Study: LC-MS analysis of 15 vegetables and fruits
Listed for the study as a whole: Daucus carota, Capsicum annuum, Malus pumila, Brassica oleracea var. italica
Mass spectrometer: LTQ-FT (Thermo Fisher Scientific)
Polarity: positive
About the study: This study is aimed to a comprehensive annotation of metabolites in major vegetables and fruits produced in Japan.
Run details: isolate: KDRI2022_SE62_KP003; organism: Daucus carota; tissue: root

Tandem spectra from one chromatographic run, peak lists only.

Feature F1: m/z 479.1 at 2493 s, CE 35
435.1(100.00)

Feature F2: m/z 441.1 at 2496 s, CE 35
132.9(2.84),
193.0(100.00),
194.0(93.85),
423.9(2.01)

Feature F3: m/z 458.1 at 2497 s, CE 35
229.7(55.37),
277.1(72.80),
295.4(64.40),
296.0(92.04),
337.3(71.53),
413.2(55.27),
414.3(100.00),
415.2(87.40),
425.3(45.68),
440.3(74.46)

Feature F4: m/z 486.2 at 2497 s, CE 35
193.1(19.45),
441.0(100.00)

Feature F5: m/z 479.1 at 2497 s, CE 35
393.1(2.07),
435.1(100.00)

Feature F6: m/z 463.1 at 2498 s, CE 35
215.0(6.73),
377.1(23.96),
401.2(20.15),
419.1(100.00),
445.1(4.54)

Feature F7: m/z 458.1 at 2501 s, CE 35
294.3(36.38),
295.3(35.35),
296.3(63.04),
393.9(45.34),
395.4(42.41),
414.2(51.12),
415.3(89.01),
430.3(42.99),
439.6(51.71),
440.2(100.00)

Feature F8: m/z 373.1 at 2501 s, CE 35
179.1(14.76),
196.9(63.33),
228.2(5.72),
282.6(7.15),
283.5(4.90),
309.9(6.74),
327.2(11.40),
341.1(6.12),
344.8(7.54),
355.1(100.00)

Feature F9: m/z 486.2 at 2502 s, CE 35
192.9(16.74),
441.0(100.00)

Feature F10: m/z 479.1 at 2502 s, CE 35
393.1(2.84),
435.0(100.00)

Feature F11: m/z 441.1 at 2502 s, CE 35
133.0(2.83),
193.0(92.48),
194.0(100.00)

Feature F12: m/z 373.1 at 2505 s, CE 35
179.1(32.76),
197.0(42.97),
283.0(17.19),
285.8(20.76),
309.0(17.53),
331.3(23.32),
337.3(19.59),
354.7(100.00),
355.3(86.77),
356.2(17.52)

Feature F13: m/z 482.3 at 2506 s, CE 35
302.7(9.29),
398.8(8.61),
419.2(12.71),
421.3(7.88),
436.3(16.31),
438.2(11.44),
446.3(17.53),
451.7(15.91),
464.3(100.00),
465.3(10.31)

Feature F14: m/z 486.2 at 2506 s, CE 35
193.0(16.30),
355.3(2.98),
403.2(2.70),
441.1(100.00),
467.4(7.12)

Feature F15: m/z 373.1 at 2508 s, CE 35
179.1(10.80),
197.0(57.23),
282.6(16.72),
310.8(7.51),
328.3(16.53),
337.1(11.71),
349.9(9.70),
355.1(100.00),
355.9(8.86),
363.6(18.98)

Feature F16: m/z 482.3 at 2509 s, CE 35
153.1(21.84),
302.6(20.28),
315.3(20.83),
318.2(18.62),
331.6(19.42),
333.1(43.29),
437.1(39.94),
438.2(25.95),
464.4(100.00),
465.0(36.50)

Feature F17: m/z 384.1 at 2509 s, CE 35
162.9(16.55),
180.9(100.00),
365.5(4.79),
366.5(20.28)

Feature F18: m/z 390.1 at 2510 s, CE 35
197.0(9.92),
206.5(11.04),
208.9(10.39),
209.9(15.44),
227.0(23.89),
228.0(13.95),
345.1(12.38),
372.3(66.89),
373.0(100.00),
380.8(9.05)

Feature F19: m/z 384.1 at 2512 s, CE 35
163.0(16.61),
180.9(100.00),
365.9(5.91),
366.6(18.32)

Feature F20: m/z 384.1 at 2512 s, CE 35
162.9(17.11),
163.9(15.72),
181.0(91.21),
181.9(100.00),
294.9(2.06),
325.0(2.05),
349.2(2.04),
350.0(2.01),
367.0(29.13),
367.8(30.76)

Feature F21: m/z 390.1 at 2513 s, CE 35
203.0(24.44),
204.0(26.95),
208.9(53.76),
210.0(31.45),
227.1(88.82),
228.0(100.00),
327.2(26.51),
372.1(75.15),
373.0(47.83),
380.8(19.87)

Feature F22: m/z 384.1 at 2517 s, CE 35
163.0(15.98),
180.9(100.00),
365.6(3.02),
366.5(21.15)

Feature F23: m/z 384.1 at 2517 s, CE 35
162.9(11.90),
163.9(16.83),
181.0(93.85),
181.9(100.00),
349.1(3.51),
367.0(32.42),
367.7(34.40)

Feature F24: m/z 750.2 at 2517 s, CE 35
505.3(33.64),
628.4(39.11),
655.7(53.22),
664.2(44.82),
665.5(61.28),
699.1(97.46),
700.1(100.00),
718.4(57.86),
728.1(61.08),
740.9(33.79)

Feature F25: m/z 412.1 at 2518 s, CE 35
163.0(4.74),
181.0(10.89),
184.1(12.31),
307.3(6.79),
325.3(4.00),
349.1(6.86),
376.0(8.24),
393.1(67.09),
394.1(100.00),
402.9(4.17)

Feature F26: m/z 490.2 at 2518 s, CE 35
181.7(30.74),
189.1(67.72),
314.3(16.48),
315.1(46.24),
403.6(17.42),
407.7(23.56),
408.9(17.76),
472.4(80.18),
473.3(15.77),
481.1(100.00)

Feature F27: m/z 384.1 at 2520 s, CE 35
163.0(9.54),
163.9(13.76),
180.9(81.98),
181.9(100.00),
366.4(5.52),
367.5(49.68)

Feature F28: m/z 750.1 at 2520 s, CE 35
504.5(36.11),
594.9(63.96),
626.7(58.25),
671.9(39.79),
692.5(38.65),
698.2(40.09),
708.1(45.39),
715.5(57.96),
731.7(100.00),
733.0(97.95)

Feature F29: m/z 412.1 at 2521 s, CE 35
163.0(9.28),
181.0(7.69),
184.0(13.93),
308.1(5.81),
326.3(5.05),
349.0(5.03),
376.0(4.14),
393.3(100.00),
394.2(75.68),
402.6(5.93)

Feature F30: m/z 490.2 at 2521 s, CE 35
174.0(22.79),
189.1(36.45),
216.2(20.35),
310.4(17.31),
393.4(20.74),
425.1(32.81),
454.9(100.00),
469.5(21.04),
472.1(79.20),
473.3(85.99)
